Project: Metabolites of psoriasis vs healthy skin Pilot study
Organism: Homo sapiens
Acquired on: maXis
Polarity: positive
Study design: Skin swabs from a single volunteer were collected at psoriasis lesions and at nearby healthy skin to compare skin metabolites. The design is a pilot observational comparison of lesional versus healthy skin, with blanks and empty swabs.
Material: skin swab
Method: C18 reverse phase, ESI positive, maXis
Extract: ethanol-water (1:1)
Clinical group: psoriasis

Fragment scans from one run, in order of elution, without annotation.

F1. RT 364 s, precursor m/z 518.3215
121.099:36 125.056:30 137.132:32 141.130:43 171.103:30 189.111:34 197.125:30 201.086:42 207.141:42 215.061:33 245.227:38 252.168:38 272.195:32 292.155:40 303.195:39 315.195:34 323.247:49 335.065:37 338.103:32 371.239:36 389.232:32 408.189:41 430.289:32 431.201:34 447.127:31 456.367:42 459.204:32 459.250:58 459.295:40 460.254:35 486.772:49 487.781:43 499.330:30 501.333:34 515.798:51 518.326:100

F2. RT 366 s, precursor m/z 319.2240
124.038:6 152.112:14 189.122:10 194.045:6 224.858:9 235.092:2 237.221:11 262.168:10 265.121:10 269.304:7 283.183:5 296.082:9 298.166:4 299.310:6 301.209:17 302.232:10 304.300:5 307.081:9 314.165:9 314.937:4 317.288:5 317.334:4 319.225:100

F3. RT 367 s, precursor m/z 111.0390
79.016:45 87.005:46 88.020:100 91.028:53 99.012:48 100.016:53 111.035:40

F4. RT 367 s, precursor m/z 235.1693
139.113:16 147.115:12 169.079:24 179.107:39 220.208:21 226.943:22 235.171:100

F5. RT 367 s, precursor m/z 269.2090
86.103:26 109.098:24 130.047:33 133.084:21 135.098:28 135.114:26 157.123:23 182.787:40 189.046:24 190.094:30 227.914:29 232.132:26 235.202:21 251.240:18 266.181:14 267.155:28 269.208:100

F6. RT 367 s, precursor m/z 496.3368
104.105:82 123.112:82 135.080:84 140.069:93 161.132:94 164.017:71 184.073:99 187.148:81 197.109:84 203.107:85 205.121:79 221.135:100 227.165:75 237.080:88 241.265:69 252.114:75 271.127:81 273.167:59 278.994:88 297.072:75 297.226:60 299.107:71 307.189:99 309.248:62 365.139:57 395.149:66 398.313:69 403.200:60 437.228:72 461.293:94 463.290:57 470.985:62 478.296:62 493.285:60 493.359:75 494.299:99

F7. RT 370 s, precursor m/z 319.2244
97.994:46 107.963:32 137.053:36 165.809:5 227.054:25 264.106:8 268.299:36 278.174:26 279.917:44 279.994:27 281.292:27 282.324:28 283.176:22 289.145:40 293.212:30 295.081:28 297.109:18 298.997:21 301.218:24 317.330:12 319.225:100

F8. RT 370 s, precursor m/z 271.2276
95.080:80 105.038:65 115.071:59 123.043:91 125.131:59 127.029:38 137.132:66 147.122:100 155.140:76 155.165:74 189.163:77 230.255:62 235.052:57 250.132:87 251.086:77 253.218:96 254.195:38 255.144:51

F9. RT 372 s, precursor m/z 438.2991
118.089:31 123.118:18 127.110:29 135.112:18 167.099:26 186.154:23 247.089:28 259.157:26 266.239:27 266.284:97 267.122:23 267.291:19 283.929:29 284.297:31 295.231:23 300.081:28 302.794:28 313.162:19 324.080:18 359.927:19 362.235:21 364.274:20 370.198:20 379.179:20 387.250:22 395.256:18 402.202:19 403.192:24 417.267:27 419.178:16 420.290:17 421.298:17 422.298:17 431.948:19 436.700:33 438.302:100

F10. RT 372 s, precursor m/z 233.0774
121.102:33 168.967:36 173.083:44 185.130:26 187.067:48 197.114:11 205.126:28 207.061:26 233.080:100

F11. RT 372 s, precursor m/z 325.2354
97.099:19 123.120:22 136.126:17 166.121:33 207.173:29 225.135:14 231.134:10 245.233:12 247.092:19 247.877:17 261.113:5 261.242:20 267.164:24 276.876:10 279.233:18 283.943:26 289.259:25 296.305:24 307.213:19 309.259:16 325.237:100

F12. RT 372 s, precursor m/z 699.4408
89.059:7 102.068:7 123.079:6 123.116:6 153.929:8 177.094:5 183.118:6 197.111:6 227.129:7 237.111:5 246.152:7 247.208:6 257.177:7 279.169:7 279.253:8 282.210:5 283.093:6 381.183:6 381.260:6 395.248:5 418.995:6 420.176:6 458.370:6 475.409:10 495.265:5 500.263:5 511.335:12 512.354:10 603.153:5 608.408:6 639.370:6 643.428:7 665.535:5 687.213:6 697.395:6 699.443:100

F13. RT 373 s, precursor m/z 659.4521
96.054:51 108.087:49 133.086:50 137.133:76 165.167:49 171.137:52 185.095:89 201.128:48 205.166:59 209.132:49 229.201:64 241.160:60 263.183:51 280.277:48 293.196:53 295.163:52 329.146:59 347.163:55 365.135:95 435.315:50 435.343:73 436.327:91 451.340:61 479.140:63 495.308:50 524.198:47 543.329:50 597.406:63 605.425:53 606.421:90 623.428:100 624.435:75 625.393:47 625.428:55 641.439:91 642.440:49

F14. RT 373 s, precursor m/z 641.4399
133.086:30 135.119:29 137.133:100 138.154:26 139.139:34 159.122:29 184.085:26 185.101:32 188.112:27 199.034:35 199.115:26 201.157:26 203.180:36 223.138:32 229.159:57 230.065:30 231.136:27 237.132:57 245.140:27 287.171:27 295.180:32 306.190:30 307.212:30 391.305:29 393.337:30 409.210:32 429.255:29 447.270:27 456.278:33 557.237:27 605.423:28 606.428:31 621.328:39 623.434:85 639.379:35 641.444:36

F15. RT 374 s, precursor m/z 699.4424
89.061:12 93.067:9 123.081:9 127.105:8 138.102:8 157.150:9 168.111:9 194.089:11 209.120:9 227.125:9 244.219:10 249.146:10 279.193:8 290.059:8 319.192:8 322.226:8 333.205:9 347.226:9 366.234:9 367.274:11 385.195:9 405.270:12 409.101:11 422.355:8 423.217:8 444.202:9 473.353:8 495.318:11 528.371:8 546.747:8 579.348:8 610.332:8 661.439:9 682.446:8 697.513:9 699.445:100

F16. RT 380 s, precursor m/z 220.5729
105.034:100 160.996:27 161.097:43 163.075:58 179.005:23 196.022:25 198.025:17 200.982:14 209.062:29 215.024:20 216.027:20

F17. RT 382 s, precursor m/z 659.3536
155.068:7 155.110:7 197.122:7 219.102:6 221.150:6 227.146:6 239.052:6 241.175:6 246.140:6 263.176:6 265.166:6 276.115:6 281.249:12 285.214:6 291.239:6 309.209:7 317.215:9 341.162:8 348.252:7 349.173:7 354.808:7 360.180:6 365.135:100 365.207:6 366.138:16 366.196:9 367.135:7 369.135:7 391.300:8 417.340:7 446.194:6 456.356:6 457.382:6 465.307:7 467.325:7 574.892:6

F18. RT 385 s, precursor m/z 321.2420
90.975:39 115.071:38 137.135:43 166.168:29 221.117:40 227.180:31 232.145:30 243.152:40 251.105:26 279.236:37 284.929:39 297.082:34 319.222:32 321.237:100

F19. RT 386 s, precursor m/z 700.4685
89.060:67 107.083:28 121.070:33 133.083:49 135.096:31 146.121:40 161.135:29 203.144:31 219.118:28 227.142:37 235.144:32 243.130:31 246.146:29 247.202:63 265.163:47 265.193:33 291.109:35 291.228:49 299.245:37 301.177:28 318.252:29 344.225:30 367.137:30 401.187:27 403.176:27 407.289:27 569.287:30 576.858:29 605.411:33 644.463:27 649.535:30 665.423:29 691.945:30 698.343:33 698.425:42 700.461:100

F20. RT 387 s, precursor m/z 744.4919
90.090:46 115.077:62 127.152:48 133.085:46 135.096:57 144.076:53 147.079:54 175.097:46 177.109:65 228.128:46 231.101:47 239.156:50 241.126:54 244.095:48 247.208:46 248.208:68 291.230:91 317.695:46 331.230:56 349.244:50 351.156:50 353.167:48 355.225:47 435.202:50 437.166:47 449.784:50 467.321:47 526.764:51 578.373:49 599.283:60 613.376:51 660.381:56 691.948:57 736.000:46 736.479:71 744.490:100

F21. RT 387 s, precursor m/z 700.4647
89.059:18 102.064:20 104.044:20 121.064:38 133.086:48 144.079:24 159.102:19 163.074:19 167.107:25 178.114:19 199.126:21 202.977:22 203.129:19 238.174:19 245.145:20 254.148:19 287.141:21 291.229:34 325.173:20 335.153:20 343.215:19 401.234:25 465.291:21 469.175:23 495.254:19 507.112:23 507.318:19 568.855:20 605.425:48 663.420:21 671.215:19 692.451:37 692.953:34 697.431:28 697.505:34 700.464:100

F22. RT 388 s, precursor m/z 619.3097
89.059:6 109.100:6 121.062:6 124.081:6 131.064:6 137.128:6 140.072:6 177.139:6 183.140:6 205.197:5 205.759:5 215.102:5 226.081:6 227.123:5 243.125:6 243.152:6 291.236:8 315.156:7 329.900:6 351.242:6 352.943:5 363.261:6 396.268:6 407.289:6 439.105:7 455.243:7 487.264:5 499.366:18 500.353:7 537.301:6 549.194:6 551.143:9 583.350:6 605.333:5 617.344:6 619.309:100

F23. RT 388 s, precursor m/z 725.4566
87.042:37 95.086:38 105.068:34 123.121:39 131.069:38 160.120:36 191.103:40 210.113:40 221.138:70 221.167:32 243.115:38 246.149:34 273.213:38 283.173:31 289.210:31 290.252:41 305.203:33 331.176:36 353.242:33 355.210:34 371.216:48 380.198:34 405.274:33 474.277:38 509.411:32 593.332:38 641.448:34 677.151:36 713.957:39 714.473:39 717.654:32 722.472:100 722.978:60 723.377:43 723.489:43 723.898:32

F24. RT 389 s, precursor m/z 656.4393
89.058:30 95.082:21 99.080:18 103.077:19 109.061:19 121.073:25 133.084:30 137.130:18 139.109:18 147.077:18 149.089:21 177.114:26 213.121:19 215.145:21 218.130:18 228.201:17 243.155:19 247.211:18 265.167:18 291.227:30 297.195:19 318.206:21 321.223:26 335.251:18 336.242:19 355.229:21 371.242:18 377.273:24 451.311:24 482.326:20 486.176:21 561.398:100 562.399:20 639.390:24 648.440:22 656.437:53

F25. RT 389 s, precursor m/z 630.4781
87.041:31 109.063:30 121.062:39 125.098:39 131.071:34 133.083:29 139.109:31 149.136:37 153.085:31 156.100:34 178.111:41 223.127:34 243.059:34 243.161:38 247.214:35 249.171:43 277.101:30 290.191:30 293.175:38 293.243:33 297.226:38 303.230:30 309.035:33 359.049:32 359.200:29 378.680:29 409.185:35 415.288:37 448.279:36 492.702:29 527.777:31 553.330:31 609.350:38 613.432:44 627.402:48 630.481:100

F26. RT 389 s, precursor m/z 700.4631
133.087:37 155.111:11 165.065:13 167.150:14 168.098:16 185.118:11 199.144:14 207.141:12 227.202:37 255.236:14 307.775:12 319.171:14 321.245:13 379.237:13 395.343:12 403.252:16 405.241:11 415.256:15 417.272:14 422.265:11 454.166:13 463.299:13 466.303:11 514.300:11 600.460:14 605.424:100 606.425:17 608.398:14 657.273:15 665.540:12 683.417:14 691.943:13 694.408:13 697.435:15 698.439:13 700.470:22

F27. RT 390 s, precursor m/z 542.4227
85.031:50 94.071:45 97.070:45 97.101:46 133.085:42 137.097:35 163.079:78 175.097:37 209.126:35 229.926:34 235.107:35 244.238:33 245.152:39 247.145:48 259.165:37 299.145:42 317.181:48 326.152:36 371.232:36 377.914:43 387.183:36 387.242:44 416.030:38 434.252:57 438.343:35 471.322:34 483.339:35 500.334:40 507.994:37 518.397:37 519.008:52 525.393:100 525.473:44 526.396:41 528.402:39 542.424:82

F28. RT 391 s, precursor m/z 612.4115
121.099:48 124.084:53 145.070:42 147.122:46 155.068:38 161.082:41 181.111:39 196.108:46 227.198:100 228.207:38 247.206:40 261.216:41 270.159:39 282.190:42 300.208:39 301.732:50 323.232:37 337.105:42 376.208:36 386.206:37 415.203:42 427.267:45 442.937:42 463.273:43 496.261:38 499.325:38 513.313:36 549.357:48 551.376:37 579.769:38 596.449:45 603.893:36 604.392:66 606.399:46 609.369:44 612.419:40

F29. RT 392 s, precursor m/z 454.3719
117.090:30 124.082:30 133.087:20 140.067:23 141.078:31 185.130:26 192.053:30 227.071:21 227.155:23 233.196:20 243.052:31 243.241:20 245.081:21 279.232:19 283.178:20 284.184:31 301.145:26 301.218:32 344.246:21 386.186:19 396.913:40 397.166:21 403.223:19 409.945:21 413.216:24 415.263:24 423.299:20 434.186:21 436.255:28 437.351:100 438.356:32 438.967:22 442.707:19 451.204:31 452.303:27 454.368:52

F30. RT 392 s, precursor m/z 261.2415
88.080:27 89.061:65 107.071:100 108.075:39 109.046:18 207.132:33 227.165:35

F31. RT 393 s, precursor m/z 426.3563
97.103:11 133.088:13 140.112:9 151.104:17 157.162:18 166.170:14 177.187:14 179.142:13 181.034:16 227.144:15 232.126:18 239.151:15 240.154:14 244.073:14 244.222:12 259.211:15 283.176:13 287.953:11 291.238:12 332.171:17 339.197:22 345.243:17 346.111:17 349.114:18 365.276:12 367.293:13 367.323:19 368.280:15 372.243:17 388.299:13 407.335:15 408.277:11 409.251:12 416.699:14 418.299:12 426.357:100

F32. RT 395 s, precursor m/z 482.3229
109.100:15 117.075:15 121.095:16 125.098:15 133.089:16 147.103:16 151.074:10 173.127:11 175.076:11 182.111:11 187.148:14 189.131:10 191.181:13 198.084:11 205.123:11 207.104:11 224.163:10 235.165:12 254.132:15 283.156:13 310.307:100 311.312:19 312.329:14 313.355:12 328.216:13 329.203:14 343.307:11 375.352:12 382.356:10 407.205:11 440.243:13 446.030:13 449.357:13 463.350:12 474.807:15 480.250:11

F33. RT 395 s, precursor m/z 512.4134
89.063:100 107.083:38 135.100:48 169.190:45 177.110:39 180.150:43 183.105:39 185.133:47 190.154:43 199.099:43 217.133:46 224.160:40 231.206:42 233.079:42 271.225:47 289.182:50 295.194:41 301.274:48 306.252:41 310.179:50 327.197:40 330.854:38 342.202:49 352.088:41 352.129:41 365.067:42 368.196:40 381.218:41 452.891:48 465.351:38 471.110:54 493.323:42 495.402:45 497.271:43 505.090:40 509.363:42

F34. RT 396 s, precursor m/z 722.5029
163.109:23 195.002:19 211.071:20 216.132:39 218.203:24 227.090:22 237.160:18 247.214:22 251.039:18 251.089:16 257.122:17 275.221:17 275.874:17 279.136:22 280.124:17 280.237:21 297.096:17 305.008:19 335.266:17 337.249:23 341.251:26 345.180:21 350.229:18 397.274:17 398.833:19 423.262:19 482.440:18 533.758:19 661.424:25 686.692:25 708.423:19 718.874:20 719.428:24 720.586:24 720.964:17 722.504:100

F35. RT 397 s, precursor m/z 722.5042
86.060:20 100.048:16 125.097:21 131.069:20 147.084:17 151.109:19 167.102:17 177.110:20 205.089:23 210.122:17 211.146:16 228.134:19 242.158:23 247.206:38 280.104:23 291.236:21 309.231:20 317.242:18 319.750:18 337.274:16 379.159:18 417.219:18 437.255:21 439.222:17 449.227:23 469.132:17 509.407:21 567.395:19 662.892:19 668.423:20 679.460:17 680.403:17 697.287:16 719.447:22 720.417:19 722.503:100

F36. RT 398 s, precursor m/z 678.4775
90.064:26 109.102:21 121.102:25 133.088:52 135.084:27 135.114:21 159.112:22 169.117:25 181.085:26 184.074:24 187.146:28 191.104:22 221.144:23 247.209:60 291.229:29 301.184:24 309.171:21 325.294:22 331.219:26 350.899:22 351.111:22 368.269:30 371.255:21 388.659:21 395.287:25 401.182:24 423.680:28 431.362:23 455.344:23 477.749:32 575.607:23 635.361:33 637.379:22 661.445:31 675.930:34 678.479:100

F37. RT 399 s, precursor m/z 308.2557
97.103:13 163.150:19 214.877:12 220.069:13 240.956:3 243.899:8 245.124:18 256.868:11 287.235:15 289.189:16 289.757:18 291.184:14 308.253:100

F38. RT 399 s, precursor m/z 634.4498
86.103:19 99.082:18 107.085:17 122.064:18 133.085:22 134.094:27 163.110:18 177.117:26 189.129:22 193.121:20 213.091:15 239.138:15 247.206:26 273.226:19 277.160:16 279.216:24 281.173:16 291.231:25 292.284:16 320.251:19 335.196:18 335.222:18 341.199:16 349.210:18 367.231:16 379.155:17 433.259:16 445.250:18 453.334:19 471.362:19 529.385:16 587.458:17 616.432:17 617.430:23 619.466:21 634.452:100

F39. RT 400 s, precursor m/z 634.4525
92.111:25 121.066:21 125.163:24 140.067:22 147.077:21 163.147:22 169.195:25 176.101:22 177.089:30 177.114:58 219.141:28 241.150:21 245.192:28 247.203:58 251.180:22 273.219:27 291.230:39 293.236:20 315.167:22 317.213:24 317.245:25 329.203:24 331.230:21 337.099:24 356.912:23 365.276:21 393.266:21 394.292:28 398.297:26 419.406:22 441.303:22 598.378:20 615.381:30 617.437:25 631.458:25 634.448:100

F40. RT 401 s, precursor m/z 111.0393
77.930:56 88.028:79 97.052:69 97.992:63 98.910:100 99.018:84 102.112:29 111.038:57
